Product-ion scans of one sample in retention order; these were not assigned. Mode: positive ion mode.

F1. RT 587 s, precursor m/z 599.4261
599.4284|1.00
317.1705|0.15
319.1861|0.12
413.3060|0.11
145.0889|0.11
193.1254|0.11
233.1761|0.11
291.1550|0.11
133.1021|0.10
181.1247|0.10
581.4376|0.10
149.0990|0.10
321.2528|0.10
255.2446|0.09
282.2849|0.09
243.0945|0.08
597.4091|0.08
189.1151|0.08
210.1185|0.08
125.0997|0.07
189.0893|0.07
205.1770|0.07
257.1127|0.07
149.1269|0.07
283.2530|0.07
322.3108|0.07
298.2169|0.07
318.1721|0.07
110.1047|0.07
409.3410|0.07
133.0647|0.07
337.0775|0.07
405.2942|0.06
315.2478|0.06
365.1384|0.06
561.3173|0.06

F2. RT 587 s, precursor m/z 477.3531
477.3535|1.00
161.1296|0.05
107.0831|0.05
135.1199|0.04
305.1293|0.04
227.2038|0.04
475.3066|0.04
82.0711|0.04
95.0851|0.04
148.1064|0.03
143.0838|0.03
191.1028|0.03
219.0037|0.03
347.1747|0.03
245.1492|0.03
423.3452|0.03
207.0307|0.03
291.1288|0.03
133.0872|0.03
199.1554|0.03
117.0664|0.03
443.3465|0.03
137.1323|0.03
122.0920|0.03
213.1562|0.03
195.0620|0.03
235.0487|0.03
233.1043|0.03
109.0988|0.03
119.0929|0.03
161.1654|0.03
461.3351|0.03
258.1147|0.03
350.1951|0.03
151.1114|0.02
365.2333|0.02

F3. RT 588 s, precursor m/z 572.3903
572.3939|1.00
248.1255|0.51
400.2458|0.41
460.2744|0.27
266.1399|0.21
513.3743|0.20
195.0993|0.16
131.0899|0.15
570.4429|0.13
288.1188|0.12
461.2896|0.12
202.1220|0.11
569.4349|0.11
81.0734|0.11
115.0351|0.10
331.1739|0.10
220.1322|0.10
332.2348|0.09
191.1055|0.09
111.0754|0.09
146.1002|0.09
149.1383|0.09
311.3018|0.09
529.3256|0.09
187.1481|0.08
333.2058|0.08
261.1139|0.08
152.1164|0.08
193.1299|0.08
398.2880|0.08
243.0917|0.08
263.1697|0.08
222.1358|0.08
139.0760|0.08
197.1323|0.07
337.1042|0.07

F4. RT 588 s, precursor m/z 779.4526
779.4531|1.00
175.1319|0.29
233.1751|0.23
117.0917|0.13
115.0766|0.11
157.1214|0.10
407.2974|0.09
389.2544|0.08
503.3185|0.07
447.2872|0.07
705.3762|0.07
777.5560|0.07
291.2103|0.07
349.2618|0.06
679.4603|0.06
621.4188|0.05
158.1267|0.05
244.1682|0.05
777.4899|0.05
367.2704|0.05
505.3297|0.05
173.1176|0.05
390.2587|0.04
368.1372|0.04
563.3878|0.04
289.2034|0.04
159.1353|0.04
323.2558|0.04
616.4610|0.04
137.1080|0.04
313.1981|0.04
737.5026|0.04
337.1126|0.04
425.3044|0.04
331.2091|0.04
365.1379|0.04

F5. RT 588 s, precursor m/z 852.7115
283.2617|1.00
284.2644|0.43
852.7163|0.26
133.0834|0.07
177.1117|0.06
850.7015|0.06
199.1296|0.06
849.6968|0.06
515.3740|0.06
283.1708|0.05
531.4204|0.05
413.2644|0.04
849.5370|0.04
117.0928|0.04
568.4304|0.04
850.6552|0.04
635.4927|0.04
455.3491|0.04
208.9017|0.04
767.4651|0.04
111.0824|0.04
808.7084|0.04
189.1291|0.04
85.1011|0.04
293.2054|0.04
575.4542|0.04
645.4708|0.04
456.3441|0.04
176.1044|0.03
360.9919|0.03
357.2722|0.03
620.4500|0.03
379.0060|0.03
444.8262|0.03
185.0739|0.03
669.5751|0.03

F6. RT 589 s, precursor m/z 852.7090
283.2620|1.00
852.7119|0.26
284.2653|0.22
228.1316|0.09
483.3707|0.07
133.0949|0.07
695.6031|0.06
93.0765|0.06
491.3652|0.05
849.6168|0.05
177.1108|0.05
365.1332|0.05
285.2641|0.05
89.0606|0.05
849.5474|0.05
216.9169|0.05
155.1080|0.05
149.0949|0.05
142.1001|0.05
240.2543|0.04
293.2052|0.04
139.1510|0.04
199.1285|0.04
467.3033|0.04
561.3345|0.04
808.0204|0.04
178.1197|0.04
672.2394|0.04
455.3495|0.04
435.0689|0.04
195.1226|0.04
328.2761|0.04
159.1171|0.04
251.1270|0.04
337.0988|0.04
653.5178|0.04

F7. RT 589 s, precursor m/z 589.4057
589.4069|1.00
333.1672|0.42
307.1900|0.17
221.1525|0.14
262.2458|0.12
231.2153|0.11
297.2216|0.11
147.1165|0.10
310.3346|0.09
317.2087|0.09
153.0978|0.09
283.2651|0.09
189.1698|0.09
587.3803|0.09
277.2140|0.09
121.1026|0.08
206.1296|0.08
163.1501|0.08
155.1102|0.08
131.0898|0.08
227.2007|0.08
202.0980|0.07
305.1769|0.07
167.0735|0.07
220.1363|0.07
242.1817|0.07
309.1029|0.07
395.3252|0.07
299.2773|0.06
257.2181|0.06
161.1356|0.06
185.0900|0.06
313.2137|0.06
283.3431|0.06
89.0648|0.06
157.0802|0.06

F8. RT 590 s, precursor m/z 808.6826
283.2622|1.00
284.2674|0.18
808.6829|0.15
309.2780|0.11
491.3619|0.10
310.2818|0.09
233.1729|0.09
337.1071|0.08
199.1327|0.08
287.0359|0.07
183.2035|0.07
599.4235|0.07
805.5876|0.06
417.0600|0.06
117.0894|0.06
189.1158|0.06
806.6120|0.05
175.1373|0.05
281.3045|0.05
273.2118|0.05
281.2501|0.05
805.5002|0.05
297.1027|0.05
331.1965|0.05
237.0448|0.05
413.2651|0.05
493.3483|0.05
272.2650|0.05
379.0096|0.05
616.4722|0.04
360.7459|0.04
497.3514|0.04
133.0873|0.04
283.3201|0.04
479.2597|0.04
109.0993|0.04

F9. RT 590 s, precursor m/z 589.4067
589.4036|1.00
333.1669|0.17
295.2294|0.13
397.3910|0.09
305.1693|0.08
189.1100|0.08
141.0854|0.07
587.4901|0.07
81.0711|0.07
291.1824|0.07
455.3176|0.07
279.1225|0.07
587.4590|0.07
111.1219|0.06
587.4016|0.06
222.1616|0.06
261.1076|0.06
208.1118|0.06
283.2563|0.06
147.0808|0.06
150.1374|0.06
151.1448|0.06
201.1300|0.05
204.1784|0.05
335.2164|0.05
289.2774|0.05
301.1419|0.05
169.1191|0.05
159.1172|0.05
277.2939|0.05
143.0884|0.05
587.5599|0.05
160.1247|0.05
262.2522|0.05
153.1286|0.04
319.1518|0.04

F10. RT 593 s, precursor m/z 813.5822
233.1742|1.00
117.0927|0.86
186.1242|0.60
204.1498|0.60
284.2618|0.58
273.1844|0.55
809.6921|0.50
175.1301|0.49
810.6987|0.46
291.2176|0.46
809.5854|0.43
215.1545|0.39
133.0858|0.37
115.0787|0.36
616.4633|0.35
521.3473|0.35
810.5995|0.35
505.3402|0.34
193.1450|0.34
157.1230|0.33
621.4119|0.33
810.5502|0.30
448.3176|0.29
262.1907|0.28
811.5689|0.28
811.6126|0.27
283.2591|0.26
503.3184|0.26
300.7294|0.25
309.2238|0.25
313.1930|0.25
465.3347|0.25
424.8089|0.25
619.3873|0.24
416.8171|0.23
322.2243|0.23

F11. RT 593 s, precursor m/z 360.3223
105.0333|1.00
163.0744|0.34
106.0394|0.11
164.0748|0.06
161.1352|0.04
159.1183|0.04
119.0858|0.03

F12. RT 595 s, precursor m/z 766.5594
365.1290|1.00
283.2627|0.54
764.6570|0.49
117.0909|0.42
763.4497|0.42
764.4601|0.25
157.1199|0.17
251.1817|0.17
417.2408|0.16
763.5764|0.15
233.1673|0.15
284.2648|0.13
81.0347|0.13
203.1265|0.12
378.2535|0.12
308.2413|0.12
366.1355|0.12
200.1205|0.11
577.5121|0.11
238.0817|0.11
291.2146|0.11
115.0783|0.11
566.4188|0.11
353.2862|0.10
435.2878|0.10
762.5929|0.10
729.4376|0.10
764.5642|0.10
268.1686|0.10
261.1674|0.09
271.2072|0.09
461.2951|0.09
758.5425|0.09
231.1732|0.09
649.4055|0.09
143.1084|0.09

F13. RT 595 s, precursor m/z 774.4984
772.0129|1.00
367.0627|0.98
771.5079|0.49
479.1885|0.46
772.5121|0.43
423.1308|0.37
349.1229|0.34
451.2001|0.27
479.2626|0.26
321.0626|0.25
349.0544|0.23
184.0702|0.20
772.5720|0.20
377.1199|0.19
770.6097|0.18
535.2495|0.17
293.0621|0.16
331.0483|0.16
433.1830|0.16
582.3286|0.13
423.2062|0.12
108.0870|0.12
249.0720|0.12
459.3688|0.12
525.2644|0.11
411.3734|0.11
299.1846|0.10
349.2618|0.10
705.3611|0.10
774.4930|0.10
242.1669|0.10
480.2576|0.10
772.3457|0.10
113.1372|0.10
729.5197|0.10
135.1135|0.10

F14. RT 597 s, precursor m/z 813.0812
233.1739|1.00
186.1228|0.86
117.0920|0.67
175.1318|0.64
291.2149|0.57
813.0789|0.48
389.2512|0.42
447.2926|0.42
244.1646|0.41
505.3345|0.37
157.1212|0.35
563.3731|0.34
621.4233|0.33
273.1850|0.32
215.1439|0.29
679.4606|0.28
99.0803|0.26
115.0763|0.24
262.1956|0.24
302.2070|0.23
737.5068|0.22
204.1512|0.21
331.2254|0.20
299.7274|0.19
349.2575|0.19
159.1365|0.17
367.2661|0.17
166.1277|0.17
234.1781|0.16
283.2594|0.16
809.6905|0.15
309.2290|0.15
810.6011|0.14
795.5450|0.14
407.3044|0.14
425.3076|0.14

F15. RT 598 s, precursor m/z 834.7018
309.2794|1.00
310.2791|0.36
834.6966|0.31
369.0031|0.21
311.2896|0.17
831.5529|0.16
555.2129|0.13
533.3700|0.12
183.2134|0.10
227.1252|0.09
341.0092|0.09
735.3841|0.09
175.1301|0.09
492.3758|0.09
89.0614|0.08
499.1428|0.08
353.2973|0.08
832.6070|0.08
337.1108|0.08
537.2717|0.08
279.2394|0.07
699.4502|0.07
454.1417|0.07
553.8721|0.07
103.0349|0.07
391.0470|0.07
123.0796|0.07
370.0150|0.07
795.5428|0.07
291.7101|0.06
831.6829|0.06
368.0282|0.06
425.0754|0.06
634.5649|0.06
184.0711|0.06
293.1057|0.06

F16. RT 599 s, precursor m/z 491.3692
491.3684|1.00
235.1310|0.12
489.3072|0.06
237.1266|0.05
199.1568|0.05
311.8445|0.05
145.0999|0.04
186.9955|0.04
353.2642|0.04
488.3339|0.04
236.1317|0.04
135.1167|0.03
193.1331|0.03
403.1938|0.03
209.1117|0.03
262.9872|0.03
167.1420|0.03
189.0945|0.03
367.2139|0.03
207.0968|0.03
233.1133|0.03

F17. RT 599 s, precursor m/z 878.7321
309.2787|1.00
310.2803|0.31
533.3801|0.27
534.3885|0.25
878.7296|0.19
337.2373|0.09
535.3892|0.08
135.1161|0.08
708.4830|0.08
337.1059|0.08
226.9539|0.07
89.0641|0.07
876.6194|0.07
309.2439|0.07
233.1709|0.07
283.1669|0.07
147.1358|0.07
874.6674|0.06
260.2116|0.06
747.5796|0.06
353.3386|0.06
263.1705|0.05
387.2842|0.05
366.1671|0.05
697.6311|0.05
795.5295|0.05
661.5891|0.05
412.0173|0.05
187.1502|0.05
716.5977|0.05
189.1134|0.05
597.4467|0.05
252.1810|0.05
157.0823|0.05
621.4758|0.05
382.2752|0.05

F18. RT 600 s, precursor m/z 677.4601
365.1339|1.00
677.4576|0.62
337.1048|0.52
366.1399|0.19
338.1074|0.12
505.3582|0.11
675.4344|0.08
674.5297|0.07
643.3543|0.06
467.3704|0.05
675.4949|0.05
339.1300|0.04
283.2571|0.04
135.1193|0.04
366.0956|0.04
149.1001|0.03
345.1714|0.03
673.5275|0.03
483.3675|0.03
261.2625|0.03
260.2368|0.03
339.1916|0.03
452.3584|0.03
287.2132|0.03
177.1094|0.03
496.3241|0.03
674.4246|0.03
99.1156|0.03
110.0598|0.03
506.3757|0.03
204.9073|0.03
262.1480|0.03
280.2584|0.03
129.0897|0.03
171.1007|0.03
397.3949|0.03

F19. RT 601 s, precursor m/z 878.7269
309.2765|1.00
533.3823|0.71
878.7269|0.28
534.3828|0.20
535.3958|0.16
175.1331|0.12
310.2812|0.10
365.1363|0.09
177.1097|0.08
679.6457|0.08
875.6761|0.07
366.1250|0.06
337.2361|0.06
630.9459|0.06
875.5883|0.06
679.5051|0.05
244.1659|0.05
536.3976|0.05
353.3058|0.05
273.1602|0.05
554.3659|0.05
290.1946|0.05
876.5070|0.05
183.2075|0.05
410.2956|0.05
365.0470|0.05
503.3008|0.05
100.1119|0.04
280.0923|0.04
199.1429|0.04
821.5697|0.04
201.1718|0.04
613.3821|0.04
678.6026|0.04
661.6028|0.04
816.0737|0.04

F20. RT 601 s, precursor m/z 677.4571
365.1345|1.00
337.1061|0.46
677.4567|0.37
366.1394|0.20
338.1074|0.16
421.2169|0.10
675.4559|0.08
674.5356|0.06
639.4823|0.06
291.1933|0.05
239.2344|0.05
477.3473|0.05
227.1287|0.04
339.1118|0.04
674.5024|0.04
173.1323|0.04
489.3675|0.04
355.2146|0.03
217.1913|0.03
673.5176|0.03
160.1239|0.03
417.2438|0.03
137.0943|0.03
483.3580|0.03
255.1338|0.03
381.2529|0.03
399.2648|0.03
239.0950|0.03
395.1974|0.03
164.9125|0.03
185.1313|0.03
563.3868|0.03
542.3301|0.03
177.1650|0.03
400.2470|0.03
662.5058|0.03

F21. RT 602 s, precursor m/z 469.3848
469.3834|1.00
111.0795|0.15
467.3669|0.09
93.0714|0.06
153.0939|0.06
121.0948|0.05
197.1215|0.05
95.0850|0.05
466.4292|0.05
109.0672|0.04
343.2198|0.04
180.9882|0.04

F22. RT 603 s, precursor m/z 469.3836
469.3821|1.00
180.9917|0.11
197.0250|0.07
229.2023|0.07
467.3758|0.06
309.2848|0.06
153.0920|0.06
199.1291|0.05
163.1123|0.05
245.2166|0.05
466.3349|0.05
159.1153|0.05
273.1791|0.05
197.1941|0.05
261.1082|0.05
337.0966|0.04
466.4655|0.04
227.1775|0.04
467.3538|0.04
325.2197|0.04
95.0831|0.04
190.0195|0.04
417.4008|0.04

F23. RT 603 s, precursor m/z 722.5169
283.2628|1.00
720.6265|0.59
117.0921|0.46
719.5074|0.44
233.1704|0.37
505.3317|0.36
719.4590|0.33
719.5521|0.33
720.5060|0.33
284.2614|0.32
234.1771|0.30
175.1303|0.26
506.3399|0.20
157.1217|0.19
504.3156|0.19
491.8626|0.17
679.4663|0.17
195.1489|0.16
720.5576|0.15
617.4761|0.15
447.2953|0.14
442.2354|0.14
619.4089|0.13
300.2449|0.13
467.3159|0.13
235.1683|0.13
283.3118|0.13
284.2963|0.13
293.2105|0.13
563.3740|0.13
409.2600|0.12
151.1100|0.12
421.3567|0.12
564.3759|0.12
380.2554|0.12
149.1321|0.12

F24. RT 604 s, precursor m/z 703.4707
703.4710|1.00
365.1347|0.67
311.2934|0.37
701.5079|0.27
701.4514|0.23
337.1032|0.22
355.0650|0.20
227.1230|0.18
380.2386|0.17
285.0035|0.16
511.3990|0.16
125.0961|0.15
224.0563|0.15
679.4557|0.14
416.2404|0.14
411.3584|0.14
512.4079|0.14
223.0592|0.13
397.2251|0.12
163.0754|0.12
245.1344|0.11
580.4391|0.11
195.1434|0.11
215.1413|0.10
515.3702|0.10
228.1266|0.10
177.1683|0.10
282.0468|0.10
321.1691|0.10
483.3718|0.10
556.3829|0.10
701.4023|0.09
178.1300|0.09
545.3806|0.09
176.1297|0.09
531.3585|0.09

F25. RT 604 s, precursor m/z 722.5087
283.2609|1.00
720.6377|0.58
117.0921|0.50
233.1703|0.50
349.2571|0.46
719.5045|0.37
720.5250|0.36
309.2274|0.30
397.3779|0.29
351.2208|0.29
175.1319|0.26
389.2580|0.24
564.3810|0.24
447.2910|0.23
186.1247|0.22
497.3319|0.21
506.3299|0.19
361.2283|0.19
495.3302|0.18
307.2682|0.18
182.1421|0.18
115.0761|0.17
273.1816|0.17
416.8128|0.17
407.2903|0.16
720.4905|0.16
419.2397|0.16
328.3029|0.16
652.4445|0.16
183.2130|0.15
226.1852|0.15
563.3768|0.15
482.8547|0.14
204.1509|0.14
592.9263|0.14
159.1145|0.14

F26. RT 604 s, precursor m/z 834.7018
309.2768|1.00
310.2804|0.23
537.2736|0.22
639.3335|0.13
311.2928|0.12
341.0121|0.08
337.1050|0.08
491.3755|0.07
313.0147|0.07
640.3367|0.07
359.0225|0.06
765.4309|0.06
397.0700|0.06
379.1384|0.05
341.9460|0.05
832.6840|0.05
147.0817|0.05
407.1348|0.05
195.1304|0.04
307.2395|0.04
611.3543|0.04
197.0461|0.04
233.1715|0.04
489.4040|0.04
599.4263|0.04
336.1496|0.04
831.6108|0.04
509.2689|0.04
315.3032|0.03
832.5508|0.03
831.5529|0.03
415.1135|0.03
781.3945|0.03
832.6061|0.03
235.1671|0.03
353.3004|0.03

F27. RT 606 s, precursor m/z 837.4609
837.4594|1.00
309.2764|0.32
835.4805|0.18
310.2780|0.10
834.6946|0.06
835.6721|0.06
835.5585|0.06
782.4011|0.04
311.2922|0.03
341.0226|0.03
781.3997|0.03
640.3486|0.03
834.6062|0.03
751.4849|0.03
175.1386|0.02
227.1275|0.02
291.2318|0.02
834.4709|0.02
737.4982|0.02
233.1732|0.02
493.3922|0.02
833.7028|0.02
159.1375|0.02
329.2657|0.02
833.6418|0.02
436.2285|0.02
538.2720|0.02
736.5210|0.02
137.1285|0.02
179.0709|0.02
639.3317|0.02
786.5110|0.02
482.2129|0.02
151.1134|0.02
407.3069|0.02
116.0824|0.02

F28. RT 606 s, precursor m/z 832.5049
309.2788|1.00
537.2706|0.88
639.3348|0.49
310.2803|0.36
538.2788|0.36
481.2046|0.25
829.6199|0.19
435.2011|0.17
262.2501|0.15
321.0217|0.15
640.3555|0.14
529.3867|0.13
453.1375|0.13
423.0827|0.12
265.2111|0.12
279.0864|0.11
309.2322|0.11
583.2693|0.11
830.5666|0.10
367.0146|0.10
405.1577|0.10
365.1382|0.10
341.0132|0.09
829.6906|0.09
415.0867|0.08
95.0846|0.08
641.3519|0.08
325.0859|0.08
233.2110|0.08
227.1260|0.08
491.4213|0.08
141.1699|0.08
507.2242|0.08
335.1519|0.07
407.0647|0.07
425.1437|0.07

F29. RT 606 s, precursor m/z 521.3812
521.3834|1.00
250.1387|0.16
139.1099|0.15
235.1258|0.15
321.2358|0.13
107.0833|0.09
296.1522|0.09
167.0728|0.09
109.1020|0.08
367.1983|0.08
518.3887|0.08
437.3701|0.08
434.3448|0.07
150.1367|0.07
111.0338|0.06
172.1124|0.06
329.2345|0.06
161.1287|0.06
408.2874|0.06
255.2379|0.06
311.3000|0.06
442.3255|0.06
353.2651|0.05
220.1431|0.05

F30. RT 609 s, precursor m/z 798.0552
795.6282|1.00
795.5726|0.37
798.0549|0.37
233.1735|0.36
87.0465|0.30
600.5737|0.26
355.0304|0.25
796.5452|0.22
229.1393|0.21
597.2879|0.20
541.2307|0.20
411.0964|0.19
485.1552|0.18
533.3350|0.15
231.1605|0.14
429.0844|0.14
175.1339|0.14
273.2014|0.14
453.3194|0.14
417.2413|0.13
780.6513|0.13
619.5975|0.13
618.5295|0.13
157.1239|0.12
418.2992|0.12
255.1537|0.12
291.1966|0.12
765.4947|0.12
345.2503|0.12
459.2926|0.12
584.4983|0.12
594.8521|0.12
365.1307|0.11
781.6385|0.11
235.1737|0.11
475.2891|0.11

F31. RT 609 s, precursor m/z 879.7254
309.2773|1.00
451.3513|0.37
310.2811|0.22
879.7305|0.18
452.3571|0.17
469.3626|0.15
461.3474|0.09
133.0887|0.09
233.1732|0.07
117.0875|0.07
315.2827|0.06
808.6033|0.05
311.2860|0.05
239.1818|0.05
186.1009|0.05
181.1932|0.05
876.6164|0.05
877.5921|0.05
271.2546|0.05
877.5123|0.04
263.1515|0.04
877.6624|0.04
486.8539|0.04
877.7094|0.04
183.2064|0.04
353.3051|0.04
453.3276|0.04
470.3656|0.04
148.1070|0.04
309.3616|0.04
577.3162|0.04
747.5028|0.04
795.5815|0.04
125.1388|0.03
565.3811|0.03
438.2910|0.03

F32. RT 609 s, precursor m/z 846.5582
355.0255|1.00
844.5786|0.83
411.0907|0.47
843.6019|0.21
356.0325|0.16
597.2821|0.15
117.0909|0.14
485.1626|0.13
523.2553|0.13
679.4659|0.12
373.0351|0.11
541.2182|0.11
738.4943|0.10
157.0843|0.10
737.4929|0.09
739.5156|0.09
622.4167|0.09
389.2592|0.09
199.0979|0.09
505.3744|0.08
842.6747|0.08
391.2616|0.08
549.2856|0.08
177.1197|0.08
246.1065|0.08
407.1959|0.07
394.0917|0.07
795.5475|0.07
539.2083|0.07
197.1200|0.07
506.3179|0.07
171.1130|0.07
728.4222|0.07
415.3133|0.07
447.2876|0.07
186.1295|0.07

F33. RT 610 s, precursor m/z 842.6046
233.1722|1.00
175.1308|0.84
840.6555|0.62
839.6585|0.55
244.1633|0.53
117.0901|0.53
838.4638|0.52
842.6143|0.50
839.4688|0.41
157.1250|0.38
215.1449|0.36
621.4128|0.35
273.1890|0.34
99.0831|0.34
331.2238|0.34
291.2170|0.33
840.5866|0.32
839.5641|0.32
679.4636|0.28
563.3782|0.27
115.0728|0.27
186.1237|0.26
541.2303|0.25
505.3413|0.25
737.5001|0.23
425.3116|0.23
234.1742|0.21
389.2499|0.20
465.3435|0.19
500.3770|0.19
840.4526|0.19
302.2117|0.17
795.5420|0.17
407.2925|0.17
447.2953|0.15
506.3261|0.15

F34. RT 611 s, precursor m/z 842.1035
233.1741|1.00
175.1324|0.85
117.0926|0.77
839.6580|0.63
186.1242|0.62
839.6240|0.58
842.1035|0.54
447.2945|0.41
291.2145|0.39
505.3344|0.38
679.4615|0.38
273.1866|0.35
838.4664|0.35
389.2559|0.34
157.1209|0.32
215.1464|0.30
795.5342|0.30
115.0750|0.30
737.5082|0.29
331.2286|0.29
159.1393|0.26
621.4222|0.26
204.1519|0.24
563.3790|0.23
840.1251|0.23
244.1628|0.22
302.2072|0.21
349.2558|0.21
407.3006|0.20
839.4819|0.19
271.2076|0.18
367.2667|0.18
541.4006|0.17
328.7483|0.17
840.5742|0.17
732.5528|0.16

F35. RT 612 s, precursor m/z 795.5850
793.5472|1.00
793.6001|0.98
337.1047|0.76
792.6808|0.69
311.2872|0.61
157.1223|0.61
87.0468|0.60
793.6899|0.56
365.1208|0.47
233.1739|0.45
791.6838|0.41
417.2404|0.41
338.1044|0.40
221.1388|0.38
619.5765|0.38
203.1269|0.36
366.1361|0.36
175.1324|0.35
283.1741|0.35
284.7086|0.35
483.3363|0.35
229.1462|0.34
349.2607|0.34
197.1212|0.34
429.2906|0.34
780.6216|0.33
503.3730|0.33
215.1634|0.32
501.3524|0.32
505.3315|0.30
337.2137|0.30
792.5536|0.30
589.9764|0.29
560.9124|0.29
313.7336|0.29
117.0900|0.29

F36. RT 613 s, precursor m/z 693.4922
693.4950|1.00
691.4975|0.46
409.2222|0.16
505.3880|0.16
397.3760|0.10
690.4906|0.09
251.0934|0.09
333.1963|0.09
365.1378|0.09
179.1390|0.08
632.4443|0.08
195.1354|0.07
338.3475|0.07
269.1407|0.07
311.2381|0.07
319.1877|0.06
535.3879|0.06
397.2804|0.06
691.6242|0.06
269.0977|0.06
379.2542|0.06
307.2688|0.06
261.1552|0.06
315.2926|0.05
353.2766|0.05
383.2156|0.05
667.4559|0.05
213.1476|0.05
295.1523|0.05
307.1429|0.05
221.2246|0.05
391.3858|0.05
277.1481|0.05
439.3524|0.05
272.2377|0.05
384.3573|0.05

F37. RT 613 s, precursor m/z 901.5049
901.5014|1.00
284.2699|0.15
283.2636|0.11
635.3377|0.10
898.6942|0.10
897.7238|0.08
898.7396|0.08
899.6571|0.07
899.7464|0.06
495.1423|0.06
561.2568|0.06
467.3049|0.06
471.3373|0.05
707.4188|0.05
897.6570|0.05
337.1024|0.05
473.4958|0.05
369.2624|0.05
589.3986|0.05
503.1934|0.05
899.5991|0.05
207.1385|0.05
229.1921|0.04
708.6743|0.04
449.1342|0.04
401.2422|0.04
453.0728|0.04
421.0699|0.04
524.3705|0.04
897.5295|0.04
558.3990|0.04
636.3649|0.04
389.1835|0.04
772.3777|0.04
510.3971|0.04
899.4576|0.04

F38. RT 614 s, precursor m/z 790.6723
309.2776|1.00
310.2806|0.20
790.6715|0.15
337.1024|0.14
787.5360|0.13
311.2890|0.13
365.1365|0.12
366.1377|0.11
788.5655|0.10
309.2366|0.09
121.0997|0.08
291.2263|0.08
155.0802|0.07
266.2250|0.06
445.2391|0.06
151.1156|0.05
626.9337|0.05
706.5283|0.05
184.0790|0.05
473.3712|0.05
193.1599|0.05
239.1583|0.05
788.6726|0.04
355.3353|0.04
311.2591|0.04
453.4760|0.04
459.2724|0.04
560.2995|0.04
200.1479|0.04
215.1894|0.04
219.0633|0.04
117.0874|0.04
206.1056|0.04
750.5762|0.04
426.2377|0.04
720.6324|0.04

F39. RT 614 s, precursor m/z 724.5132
283.2613|1.00
233.1755|0.95
175.1315|0.80
291.2170|0.67
505.3358|0.65
447.2928|0.64
389.2469|0.63
157.1245|0.62
115.0743|0.52
721.5057|0.50
387.2350|0.48
284.2673|0.46
496.3274|0.46
722.5615|0.45
722.5088|0.41
215.1508|0.37
273.1846|0.37
351.2313|0.36
720.6318|0.36
186.1206|0.35
313.1936|0.34
448.2958|0.31
555.8713|0.31
371.2456|0.31
234.1864|0.30
622.4294|0.27
563.3569|0.27
546.3691|0.27
244.1640|0.27
337.2397|0.26
612.9109|0.26
721.6425|0.25
438.7882|0.25
292.8640|0.25
117.0922|0.25
722.6908|0.25

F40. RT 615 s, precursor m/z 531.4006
275.1609|1.00
531.3960|0.49
528.4310|0.22
261.1499|0.19
277.1620|0.14
332.2111|0.12
249.1407|0.11
276.1606|0.09
249.1101|0.09
142.1323|0.09
233.0756|0.08
221.1142|0.08
175.1051|0.07
145.0985|0.07
111.0838|0.07
159.1230|0.07
337.1172|0.07
125.0990|0.07
241.1126|0.07
252.1645|0.06
173.0950|0.06
443.3480|0.06
201.1143|0.06
447.3282|0.06
487.2411|0.06
493.3874|0.06
501.3797|0.06
529.4041|0.05

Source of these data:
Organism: Homo sapiens
Mass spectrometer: maXis
Study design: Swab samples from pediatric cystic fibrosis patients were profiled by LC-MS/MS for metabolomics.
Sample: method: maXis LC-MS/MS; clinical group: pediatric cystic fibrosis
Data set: Pediatric CF samples
Tags: Cystic fibrosis, pediatric
